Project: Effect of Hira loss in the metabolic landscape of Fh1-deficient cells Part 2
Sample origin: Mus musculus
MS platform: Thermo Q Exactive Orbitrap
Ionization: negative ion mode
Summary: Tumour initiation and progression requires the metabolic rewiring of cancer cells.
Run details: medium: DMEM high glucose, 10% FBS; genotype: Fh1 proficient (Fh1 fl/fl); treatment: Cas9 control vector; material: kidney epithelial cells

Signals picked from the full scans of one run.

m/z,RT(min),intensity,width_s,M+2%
649.216,10.34,1.6e5,21,-
229.044,10.34,1.3e5,10,-
145.079,10.36,1.0e6,10,-
307.115,10.36,5.7e5,12,-
357.154,10.36,5.6e5,17,-
188.068,10.36,5.2e5,14,-
219.103,10.36,2.8e5,36,-
509.100,10.36,2.7e5,10,-
127.047,10.36,1.9e5,6,-
358.146,10.36,1.7e5,17,-
119.071,10.36,1.5e5,26,-
200.997,10.36,1.3e5,15,-
221.150,10.36,1.3e5,10,-
292.128,10.36,9.9e4,12,-
167.044,10.39,1.1e6,31,-
145.052,10.39,8.8e5,9,-
243.028,10.39,8.4e5,12,-
145.046,10.39,7.2e5,10,-
145.076,10.39,4.8e5,12,-
329.087,10.39,3.2e5,16,-
272.089,10.39,1.5e5,17,-
84.046,10.39,1.4e5,6,-
227.072,10.39,1.3e5,10,-
182.987,10.39,1.3e5,16,-
147.030,10.41,5.4e5,63,-
145.015,10.41,3.2e5,17,-
124.122,10.41,1.6e5,15,-
158.046,10.41,1.6e5,26,-
72.993,10.41,1.0e5,12,-
196.054,10.43,8.7e5,30,-
84.009,10.43,6.4e5,142,-
207.103,10.43,2.5e5,156,-
145.112,10.43,2.3e5,15,-
365.136,10.43,1.4e5,9,-
155.071,10.43,1.3e5,62,-
112.986,10.43,1.2e5,21,-
305.065,10.43,9.6e4,10,-
126.039,10.43,9.3e4,12,-
411.079,10.43,8.6e4,6,-
497.139,10.43,8.4e4,21,-
73.030,10.45,8.5e5,15,-
481.164,10.45,8.3e5,21,-
524.201,10.45,6.9e5,22,-
248.033,10.45,4.0e5,14,-
308.058,10.45,3.7e5,39,-
692.253,10.45,2.4e5,14,-
248.973,10.45,1.8e5,34,-
299.025,10.45,1.6e5,16,-
71.014,10.45,1.5e5,29,-
627.221,10.45,1.1e5,16,-
460.172,10.45,1.0e5,5,-
241.217,10.45,9.4e4,69,-
102.056,10.47,1.1e6,11,-
113.036,10.47,7.4e5,11,-
265.021,10.47,5.8e5,26,-
114.020,10.47,5.8e5,14,-
277.115,10.47,4.3e5,12,-
193.035,10.47,3.5e5,14,-
487.179,10.47,3.0e5,19,-
311.100,10.47,2.1e5,11,-
188.104,10.47,1.9e5,9,-
476.109,10.47,1.9e5,17,-
383.194,10.47,1.8e5,26,-
213.186,10.47,1.6e5,75,-
95.025,10.47,1.6e5,26,-
385.116,10.47,1.5e5,10,-
230.022,10.47,1.1e5,9,-
219.186,10.47,1.1e5,19,-
341.109,10.47,9.8e4,7,-
299.097,10.49,4.8e5,10,-
433.072,10.49,1.9e5,15,-
322.114,10.49,1.7e5,15,-
467.149,10.49,1.5e5,9,-
230.039,10.49,1.1e5,10,-
359.121,10.49,9.8e4,9,-
169.123,10.49,8.6e4,35,-
166.051,10.51,1.5e5,34,-
342.135,10.51,1.5e5,10,-
735.290,10.51,1.3e5,14,-
365.150,10.53,8.4e4,13,-
236.078,10.53,8.3e4,16,-
319.027,10.55,4.8e5,16,-
219.183,10.55,8.2e4,15,-
334.106,10.59,2.5e5,11,-
335.095,10.59,2.0e5,14,-
249.055,10.61,8.0e5,15,7
168.050,10.61,2.1e5,25,-
207.036,10.61,1.6e5,10,-
166.029,10.61,1.3e5,9,-
194.082,10.61,8.8e4,30,-
74.025,10.64,4.5e5,5,-
175.061,10.64,1.9e5,16,-
219.164,10.64,1.1e5,27,-
266.088,10.66,1.4e5,15,-
206.047,10.66,1.1e5,9,-
897.188,10.66,8.6e4,10,-
118.051,10.68,1.1e6,10,14
100.986,10.68,2.0e5,34,-
172.958,10.68,1.3e5,10,-
332.057,10.68,1.1e5,10,-
